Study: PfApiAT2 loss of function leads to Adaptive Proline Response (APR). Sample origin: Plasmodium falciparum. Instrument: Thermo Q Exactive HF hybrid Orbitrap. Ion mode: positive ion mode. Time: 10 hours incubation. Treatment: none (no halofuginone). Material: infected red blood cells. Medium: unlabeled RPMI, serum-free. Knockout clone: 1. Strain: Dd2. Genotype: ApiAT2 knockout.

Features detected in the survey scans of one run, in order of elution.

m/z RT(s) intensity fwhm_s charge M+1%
335.294 121 2.6e5 2 - -
368.315 121 5.7e5 5 - -
151.096 121 4.2e5 7 - -
397.378 121 3.9e5 2 1 26
496.244 121 3.4e5 2 - -
327.133 121 2.7e5 3 - -
445.185 122 2.3e6 3 1 26
249.206 122 9.5e5 2 1 17
228.232 122 4.2e5 3 - -
100.076 122 3.8e5 3 - -
462.212 122 1.5e6 2 1 26
537.535 122 5.7e5 2 1 47
308.258 122 3.2e5 3 - -
467.167 122 3.1e5 2 - -
256.263 122 2.7e6 2 1 13
319.283 122 2.5e6 2 1 17
336.310 122 1.9e6 2 1 18
600.352 122 8.1e5 2 1 34
627.244 122 7.9e5 4 - -
169.086 122 7.1e5 5 - -
343.164 122 5.2e5 4 1 22
464.430 122 4.7e5 2 - -
285.123 122 4.1e5 4 - -
414.320 122 3.6e5 2 - -
343.128 122 2.9e5 4 - -
317.149 122 2.7e5 3 - -
307.247 122 1.4e6 2 1 14
400.305 122 1.0e6 2 1 27
394.352 122 7.8e5 3 1 22
366.299 122 7.6e5 3 - -
673.284 122 7.2e5 5 1 40
371.123 122 5.7e5 3 - -
703.295 122 5.2e5 7 1 49
305.268 122 3.8e5 2 - -
403.149 122 3.7e5 2 - -
324.274 122 3.7e5 2 - -
265.143 122 2.7e5 6 - -
253.143 122 2.7e5 5 - -
159.116 122 2.6e5 6 - -
223.169 122 2.6e5 5 - -
123.081 123 1.7e6 7 - -
291.252 123 1.1e6 2 - -
166.086 123 1.1e6 2 - -
382.315 123 8.7e5 2 - -
153.091 123 6.2e5 7 - -
235.169 123 5.5e5 5 - -
308.279 123 5.4e5 2 - -
233.174 123 5.4e5 2 - -
377.325 123 4.8e5 3 - -
408.367 123 4.5e5 3 - -
217.158 123 4.5e5 5 - -
253.179 123 4.5e5 7 - -
178.086 123 4.1e5 4 - -
99.044 123 3.9e5 15 - -
283.153 123 3.8e5 7 - -
127.075 123 3.6e5 5 - -
365.288 123 3.3e5 2 - -
689.279 123 3.2e5 3 1 30
207.138 123 3.0e5 5 - -
157.122 123 2.8e5 3 - -
223.133 123 2.8e5 7 - -
659.270 123 2.6e5 4 - -
389.133 123 2.6e5 5 - -
115.076 123 6.2e5 7 - -
141.091 123 6.1e5 6 - -
319.298 123 4.5e5 2 - -
139.075 123 3.7e5 8 - -
277.237 123 3.7e5 2 - -
181.122 123 3.3e5 7 - -
631.275 123 1.3e6 2 1 38
291.216 123 1.3e6 2 1 18
329.149 123 6.8e5 6 - -
241.133 123 6.2e5 2 - -
200.201 123 5.6e5 2 - -
351.216 123 4.5e5 3 - -
450.201 123 4.1e5 2 - -
149.096 123 3.8e5 7 - -
389.170 123 3.7e5 2 - -
340.247 123 3.5e5 2 - -
599.249 123 3.1e5 5 - -
308.242 123 2.9e5 2 - -
263.221 123 2.8e5 2 - -
734.388 123 2.6e5 4 1 58
235.190 123 2.5e5 2 - -
175.148 123 3.7e6 2 1 13
197.153 123 1.9e6 2 - -
163.133 123 1.5e6 201 - -
181.026 123 1.5e6 2 - -
251.164 123 1.4e6 4 1 19
254.211 123 1.3e6 2 1 16
183.101 123 1.1e6 7 - -
200.164 123 1.1e6 2 - -
350.305 123 1.1e6 3 1 30
613.264 123 1.1e6 2 1 37
267.159 123 1.0e6 3 - -
167.106 123 1.0e6 7 - -
375.154 123 9.9e5 2 1 15
482.228 123 9.7e5 2 - -
438.378 123 9.5e5 2 1 25
345.144 123 9.4e5 5 - -
268.227 123 8.6e5 2 - -
380.336 123 8.4e5 2 - -
532.384 123 8.3e5 2 1 34
121.101 123 7.9e5 4 - -
370.331 123 7.8e5 2 1 21
250.177 123 7.7e5 2 - -
293.195 123 7.7e5 2 - -
154.086 123 7.7e5 3 - -
391.149 123 7.5e5 3 - -
482.404 123 7.2e5 2 1 34
101.060 123 6.8e5 3 - -
312.253 123 6.2e5 2 - -
137.096 123 6.2e5 7 - -
183.078 123 6.1e5 2 - -
133.101 123 5.8e5 3 - -
363.310 123 5.7e5 2 - -
324.289 123 5.5e5 3 - -
348.289 123 5.5e5 3 - -
97.065 123 5.4e5 8 - -
496.207 123 5.4e5 2 - -
494.192 123 5.2e5 3 - -
233.153 123 5.1e5 4 - -
165.091 123 4.9e5 7 - -
135.117 123 4.4e5 3 - -
272.221 123 4.4e5 2 - -
331.128 123 4.3e5 3 - -
452.394 123 4.1e5 2 - -
123.117 123 4.0e5 10 - -
125.096 123 3.9e5 9 - -
496.420 123 3.9e5 2 - -
440.357 123 3.7e5 3 - -
81.070 123 3.6e5 3 - -
179.106 123 3.5e5 7 - -
333.205 123 3.5e5 3 - -
129.091 123 3.5e5 2 - -
349.293 123 3.5e5 2 - -
581.238 123 3.4e5 2 - -
526.218 123 3.4e5 2 - -
229.193 123 3.3e5 2 - -
319.226 123 3.3e5 6 - -
377.134 123 3.3e5 3 - -
480.176 123 3.2e5 3 - -
283.144 123 3.2e5 3 - -
278.247 123 3.1e5 5 - -
359.123 123 3.0e5 3 - -
358.062 123 3.0e5 2 - -
407.180 123 2.9e5 2 - -
512.202 123 2.8e5 1 - -
335.279 123 2.7e5 2 - -
232.190 123 2.7e5 2 - -
373.138 123 2.6e5 3 - -
177.127 123 2.6e5 7 - -
172.169 123 2.5e5 3 - -
448.232 124 2.6e6 2 1 29
333.144 124 2.1e6 2 1 18
179.143 124 1.6e6 2 1 14
109.101 124 1.4e6 3 - -
155.106 124 1.3e6 3 - -
149.930 124 1.3e6 2 - -
209.117 124 1.2e6 3 1 15
147.931 124 1.2e6 2 - -
306.242 124 1.2e6 2 - -
161.132 124 1.1e6 2 - -
361.138 124 1.0e6 3 1 21
377.170 124 1.0e6 2 1 18
353.047 124 1.0e6 2 1 22
444.331 124 9.8e5 2 1 30
212.092 124 9.3e5 4 - -
377.044 124 9.2e5 1 - -
424.362 124 9.0e5 2 - -
198.076 124 8.7e5 2 - -
528.234 124 8.1e5 2 1 34
347.159 124 7.9e5 3 1 22
188.957 124 7.7e5 2 - -
240.195 124 7.3e5 2 - -
184.133 124 6.9e5 2 - -
190.957 124 6.6e5 2 - -
229.180 124 6.2e5 2 - -
645.291 124 5.9e5 2 1 44
198.149 124 5.9e5 2 - -
151.111 124 5.7e5 4 - -
198.052 124 5.3e5 2 - -
335.221 124 5.3e5 3 - -
151.148 124 5.3e5 2 - -
249.148 124 5.1e5 5 - -
413.195 124 5.0e5 2 - -
296.258 124 4.9e5 2 - -
298.273 124 4.8e5 3 - -
242.175 124 4.8e5 2 - -
313.118 124 4.8e5 3 - -
111.081 124 4.7e5 7 - -
172.133 124 4.5e5 4 - -
139.111 124 4.4e5 7 - -
199.188 124 4.4e5 14 - -
109.065 124 4.3e5 7 - -
526.431 124 4.3e5 2 - -
186.149 124 4.2e5 2 - -
181.158 124 4.0e5 3 - -
476.264 124 3.9e5 2 - -
453.368 124 3.9e5 2 - -
258.097 124 3.9e5 3 - -
540.233 124 3.8e5 2 - -
273.253 124 3.6e5 2 - -
396.331 124 3.5e5 2 - -
294.242 124 3.5e5 2 - -
230.102 124 3.5e5 3 - -
317.210 124 3.3e5 4 - -
237.148 124 3.3e5 7 - -
558.244 124 3.2e5 2 - -
272.258 124 3.2e5 2 - -
283.107 124 3.1e5 2 - -
419.351 124 3.1e5 2 - -
437.373 124 3.0e5 2 - -
447.200 124 3.0e5 2 - -
295.190 124 3.0e5 3 - -
367.211 124 3.0e5 3 - -
317.112 124 2.9e5 3 - -
458.347 124 2.7e5 2 - -
191.106 124 2.7e5 3 - -
183.138 124 2.7e5 4 - -
326.305 124 2.5e6 3 1 22
488.358 124 9.8e5 2 1 28
212.164 124 9.5e5 2 - -
397.382 124 9.0e5 2 1 43
401.341 124 8.3e5 5 - -
468.389 124 7.8e5 2 1 30
95.086 124 7.7e5 3 - -
169.122 124 5.5e5 3 - -
512.415 124 4.7e5 2 - -
215.164 124 4.7e5 2 - -
576.410 124 4.2e5 2 - -
314.305 124 4.2e5 2 - -
372.346 124 3.9e5 2 - -
147.116 124 3.9e5 3 - -
767.374 124 3.9e5 2 1 49
308.294 124 3.5e5 3 - -
195.138 124 3.5e5 7 - -
239.200 124 3.2e5 2 - -
182.154 124 3.2e5 2 - -
366.320 124 3.0e5 2 - -
502.373 124 2.8e5 2 - -
149.132 124 2.7e5 3 - -
283.117 124 2.7e5 3 - -
93.070 124 2.7e5 2 - -
217.107 124 2.7e5 11 - -
623.502 124 2.6e5 2 - -
410.347 124 2.6e5 2 - -
242.211 124 3.0e6 2 1 16
216.195 124 2.5e6 2 1 16
118.065 124 1.1e6 15 - -
385.346 124 9.7e5 2 1 31
207.159 124 8.1e5 4 - -
383.330 124 5.2e5 3 1 29
752.398 124 5.1e5 2 1 45
227.211 124 4.6e5 2 - -
625.518 124 4.2e5 3 - -
700.571 124 4.2e5 2 - -
85.065 124 4.0e5 4 - -
394.221 124 4.0e5 2 - -
165.127 124 3.7e5 4 - -
597.487 124 3.5e5 2 - -
151.075 124 3.5e5 3 - -
199.169 124 3.1e5 3 - -
678.361 124 3.0e5 3 - -
198.157 124 2.9e5 2 - -
230.175 124 2.9e5 2 - -
210.185 124 2.8e5 2 - -
258.206 124 2.7e5 2 - -
99.080 124 2.6e5 3 - -
601.519 125 1.3e6 3 1 50
575.503 125 5.1e5 3 - -
89.060 125 2.6e5 11 - -
284.331 125 1.1e6 9 - -
599.503 125 1.0e6 3 1 47
728.168 125 6.6e5 3 1 58
186.213 125 3.8e5 2 - -
73.065 125 2.9e5 5 - -
313.273 125 1.7e6 10 - -
603.534 125 1.1e6 3 1 52
341.304 125 5.6e5 16 - -
170.117 125 4.4e5 3 - -
160.023 125 3.3e5 9 - -
184.073 125 3.1e5 3 - -
130.159 125 1.9e6 9 - -
230.140 125 1.5e6 11 - -
550.628 125 3.1e5 7 - -
339.288 126 2.7e6 15 1 22
577.518 126 9.8e5 6 1 35
613.558 126 8.3e5 12 - -
634.539 126 7.7e5 6 - -
660.555 126 6.4e5 6 1 49
637.558 126 4.9e5 6 - -
337.273 126 4.8e5 6 1 29
190.086 126 4.0e5 11 - -
662.571 126 4.0e5 6 - -
658.540 126 3.2e5 6 1 35
605.550 126 3.0e5 7 1 41
663.574 126 2.8e5 1 1 64
520.509 126 2.8e5 4 - -
166.097 126 2.8e5 15 - -
632.523 126 2.6e5 5 - -
608.524 126 2.6e5 4 - -
760.583 126 6.2e5 3 1 42
638.571 126 2.0e6 19 1 43
612.555 126 1.7e6 20 - -
636.555 126 1.1e6 6 - -
610.539 126 8.3e5 6 1 41
640.586 126 8.2e5 25 1 50
104.107 126 5.6e5 5 - -
635.543 126 4.3e5 5 - -
83.060 126 4.3e5 6 - -
314.276 126 3.7e5 7 - -
165.087 127 3.5e5 8 - -
226.071 128 3.3e5 8 - -
184.073 129 4.2e5 2 - -
244.081 129 3.9e5 7 - -
146.081 129 2.8e5 16 - -
227.033 129 2.6e5 8 - -
122.081 129 2.7e5 8 - -
202.216 129 3.4e6 8 1 13
80.948 129 4.0e5 13 - -
147.076 129 2.8e5 8 - -
285.334 129 2.5e5 7 - -
265.003 130 7.0e5 43 - -
338.049 130 3.5e5 10 - -
444.056 130 2.6e5 9 - -
340.046 131 2.8e5 10 - -
74.096 132 3.3e6 2 - -
102.128 135 1.3e6 23 - -
158.027 135 3.3e6 3 - -
666.602 137 2.7e5 14 - -
214.085 137 3.2e5 4 - -
158.027 141 3.1e6 1 - -
460.269 141 8.9e5 14 - -
336.325 142 3.3e5 9 - -
461.272 143 2.7e5 12 - -
315.133 144 6.3e5 7 - -
256.227 144 7.0e5 5 1 18
158.027 145 3.4e6 3 - -
244.081 145 4.1e5 7 1 11
109.101 145 4.2e5 9 - -
211.169 146 2.6e6 3 1 13
193.159 146 2.4e6 3 1 15
328.320 146 1.7e6 3 1 20
175.148 146 1.3e6 4 1 13
273.253 146 7.2e5 4 1 16
630.191 146 6.8e5 14 - -
250.177 146 6.3e5 3 - -
326.305 146 3.4e5 3 1 32
391.149 146 2.6e5 11 - -
95.086 146 2.6e5 5 - -
197.153 146 9.2e5 3 1 13
161.132 146 4.5e5 3 1 17
300.289 146 1.9e6 3 1 21
179.143 146 7.1e5 3 1 14
73.065 146 2.5e5 7 - -
244.190 147 2.5e6 3 1 15
200.164 147 7.3e5 4 1 15
207.159 148 9.0e5 6 - -
301.118 148 2.3e6 11 1 16
333.144 148 9.3e5 10 1 18
212.164 148 4.9e5 5 1 14
158.027 149 3.5e6 7 - -
242.211 149 3.9e5 11 - -
186.149 149 3.2e5 8 - -
198.149 149 3.0e5 8 - -
212.092 151 4.9e5 14 1 13
102.091 151 4.1e5 10 - -
697.209 151 7.9e5 9 - -
669.179 152 2.4e6 9 1 40
652.153 152 8.4e5 9 - -
172.133 152 6.4e5 14 1 15
654.149 152 2.9e5 9 - -
614.180 153 4.7e5 9 - -
698.213 153 3.4e5 9 - -
190.086 154 2.6e5 9 - -
155.106 154 3.9e5 22 - -
653.154 155 2.6e5 8 - -
74.096 155 3.0e6 1 - -
158.027 157 3.6e6 3 - -
397.382 157 3.1e5 11 1 34
650.136 157 6.4e5 13 - -
703.139 157 4.0e5 13 - -
74.096 158 3.1e6 11 - -
361.138 158 8.0e5 20 - -
570.170 158 3.1e5 9 - -
686.113 158 2.9e5 12 - -
214.085 158 3.2e5 4 - -
216.195 159 1.7e6 12 - -
108.081 159 6.2e5 15 - -
158.027 159 3.6e6 3 - -
250.987 160 2.0e6 44 - -
108.081 162 6.4e5 3 - -
630.191 162 1.9e6 9 1 40
683.194 162 6.9e5 10 - -
251.185 163 8.3e5 17 - -
193.143 163 2.9e5 13 - -
200.092 163 3.2e5 18 - -
170.117 164 5.1e5 14 - -
684.197 164 2.9e5 10 - -
